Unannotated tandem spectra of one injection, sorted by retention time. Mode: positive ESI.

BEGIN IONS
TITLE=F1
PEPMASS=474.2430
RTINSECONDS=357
145.1123 46
167.0783 39
176.9122 51
190.1028 96
227.1818 47
233.1527 40
257.0733 46
265.1132 64
349.1854 100
411.7820 72
END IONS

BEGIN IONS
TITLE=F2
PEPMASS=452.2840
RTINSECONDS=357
89.0602 32
110.0760 39
156.0728 51
184.0742 41
210.1543 46
317.0624 29
325.1459 31
336.1021 47
398.3062 31
406.3102 100
END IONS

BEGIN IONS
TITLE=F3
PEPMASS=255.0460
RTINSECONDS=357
154.0663 13
181.0766 100
182.0776 6
209.0712 98
210.0750 9
END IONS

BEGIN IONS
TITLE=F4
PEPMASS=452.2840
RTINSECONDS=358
110.0717 100
117.0758 45
135.0769 63
149.0246 46
174.0930 54
222.1385 47
295.2266 72
406.3039 59
434.3362 46
452.2820 59
END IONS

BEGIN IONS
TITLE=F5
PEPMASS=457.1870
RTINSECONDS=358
130.0637 6
135.0829 7
144.0814 100
145.0877 7
173.1074 11
217.0980 23
241.1209 19
241.1331 10
370.1901 7
384.1995 27
END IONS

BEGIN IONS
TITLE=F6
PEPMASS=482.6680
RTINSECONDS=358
114.0930 100
196.1723 25
228.1612 17
268.2151 38
275.2094 16
329.1552 21
341.2475 19
389.8412 16
439.3707 18
446.3758 21
END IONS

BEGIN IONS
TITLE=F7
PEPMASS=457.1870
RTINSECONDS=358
130.0633 8
144.0807 100
173.1092 7
217.1000 27
241.1180 27
241.1315 16
323.1499 9
384.1969 12
385.1905 7
457.1880 7
END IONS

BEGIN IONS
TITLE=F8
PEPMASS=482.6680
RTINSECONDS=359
114.0927 100
115.1034 21
166.1263 34
178.1258 20
209.1749 22
210.1481 25
212.1716 26
276.7280 44
309.2500 21
341.2543 27
END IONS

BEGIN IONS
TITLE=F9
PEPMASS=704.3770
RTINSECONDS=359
160.0766 7
215.0827 6
271.1234 100
272.1294 16
328.1189 12
344.1388 29
345.1452 14
359.1424 27
376.1673 37
377.1734 9
END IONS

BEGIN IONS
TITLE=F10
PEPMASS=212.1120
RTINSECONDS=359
183.1046 9
196.1119 42
197.1197 100
198.1259 25
END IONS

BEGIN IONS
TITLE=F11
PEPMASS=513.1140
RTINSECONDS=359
159.0942 11
180.1478 7
251.1555 6
275.2112 10
276.2022 10
277.0656 8
293.2086 7
367.1794 100
368.1827 35
495.2640 7
END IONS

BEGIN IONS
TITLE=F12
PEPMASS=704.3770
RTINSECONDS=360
160.0802 13
271.1219 100
272.1263 25
328.1188 18
344.1328 14
344.1471 17
359.1335 9
359.1437 13
360.1493 11
376.1648 36
END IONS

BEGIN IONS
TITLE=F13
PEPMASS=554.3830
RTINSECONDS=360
114.0901 100
114.0960 47
210.1482 28
228.1556 45
228.1710 28
268.2208 26
322.2490 32
341.2480 84
489.8785 26
491.4052 41
END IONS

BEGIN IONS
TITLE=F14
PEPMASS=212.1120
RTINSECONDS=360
168.0829 4
182.0984 5
183.1048 5
196.1130 55
197.1205 100
198.1251 22
198.1355 7
END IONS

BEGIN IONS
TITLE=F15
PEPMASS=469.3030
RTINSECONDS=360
121.0936 20
169.1108 20
171.1167 38
185.1318 25
331.1760 100
433.3067 57
433.3225 32
451.3283 90
452.3344 45
469.2991 51
END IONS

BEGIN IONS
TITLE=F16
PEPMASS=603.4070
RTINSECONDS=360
211.1470 19
275.2009 100
276.2019 19
291.1987 33
397.3149 21
453.3715 25
461.3266 45
549.3903 22
594.9332 23
595.4269 20
END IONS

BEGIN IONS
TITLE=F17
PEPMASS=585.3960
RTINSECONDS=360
133.0992 23
139.1175 17
147.1204 18
257.1843 15
275.2031 100
276.1983 16
455.3137 18
549.4161 31
567.4079 21
568.4149 20
END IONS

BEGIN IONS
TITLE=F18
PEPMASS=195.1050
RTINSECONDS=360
77.0387 12
91.0582 44
93.0732 29
105.0723 16
107.0850 16
135.0839 16
168.0807 24
180.0811 80
181.0888 100
195.1080 32
END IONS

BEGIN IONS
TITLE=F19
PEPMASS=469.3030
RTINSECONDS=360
169.1076 49
189.1363 46
255.1754 39
265.1171 40
283.1853 52
331.1756 100
387.1762 44
433.3129 86
451.3209 62
469.3038 44
END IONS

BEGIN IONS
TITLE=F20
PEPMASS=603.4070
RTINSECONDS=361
114.0934 25
215.1295 26
275.2000 100
466.3666 24
510.2903 22
567.4067 29
568.3985 26
585.4089 32
594.9470 33
603.4052 39
END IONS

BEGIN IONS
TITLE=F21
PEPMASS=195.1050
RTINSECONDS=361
77.0394 18
91.0527 35
93.0696 25
105.0721 23
153.0558 12
153.0628 14
180.0766 20
180.0855 24
181.0909 100
195.1061 29
END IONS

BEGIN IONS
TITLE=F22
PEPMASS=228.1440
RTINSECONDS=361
184.1125 11
185.1198 100
186.1249 12
198.1286 15
199.1357 16
212.1436 41
213.1509 51
214.1559 4
END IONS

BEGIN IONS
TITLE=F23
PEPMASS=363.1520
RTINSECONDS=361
145.0522 28
149.0217 46
149.0291 28
160.0772 100
184.0837 20
207.0665 13
244.0999 14
245.1070 13
275.1204 42
301.1425 21
END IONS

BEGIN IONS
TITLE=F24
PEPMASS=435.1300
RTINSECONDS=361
114.0946 19
130.0598 23
131.0578 26
243.0995 17
249.0532 16
254.2085 18
257.1083 100
257.1233 20
258.1142 51
375.1291 19
END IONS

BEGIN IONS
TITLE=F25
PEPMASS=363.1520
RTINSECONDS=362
117.0629 23
145.0530 30
149.0233 73
160.0771 100
237.0827 18
244.0976 16
245.1113 17
275.1226 38
276.1203 20
301.1451 25
END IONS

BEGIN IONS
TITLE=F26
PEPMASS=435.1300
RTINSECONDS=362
114.0910 22
145.0631 17
254.2082 21
254.2150 43
257.1109 100
258.1113 47
258.1219 23
273.0994 26
333.2761 25
435.1265 22
END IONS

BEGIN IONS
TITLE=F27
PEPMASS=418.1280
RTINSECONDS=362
343.1232 27
344.1289 8
357.1274 8
358.1329 100
359.1369 18
386.1272 10
387.1351 10
END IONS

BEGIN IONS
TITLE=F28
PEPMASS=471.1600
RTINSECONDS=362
195.0620 24
195.0733 11
213.0747 31
281.1015 100
282.1013 15
299.1100 67
300.1161 15
367.1344 50
367.1514 13
385.1497 47
END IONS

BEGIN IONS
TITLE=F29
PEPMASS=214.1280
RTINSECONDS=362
170.0956 25
171.1037 7
184.1131 13
185.1203 100
186.1270 9
199.1315 7
199.1424 8
END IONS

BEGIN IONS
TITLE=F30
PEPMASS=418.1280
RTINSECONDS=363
343.1223 25
344.1284 5
357.1249 6
358.1333 100
359.1376 23
386.1291 11
387.1359 9
END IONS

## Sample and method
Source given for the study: cover crops
Preparation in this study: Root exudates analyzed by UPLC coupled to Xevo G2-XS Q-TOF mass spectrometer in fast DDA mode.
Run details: material: root exudate
Title: CoverCrop RootExudates LCMS/MS DDA
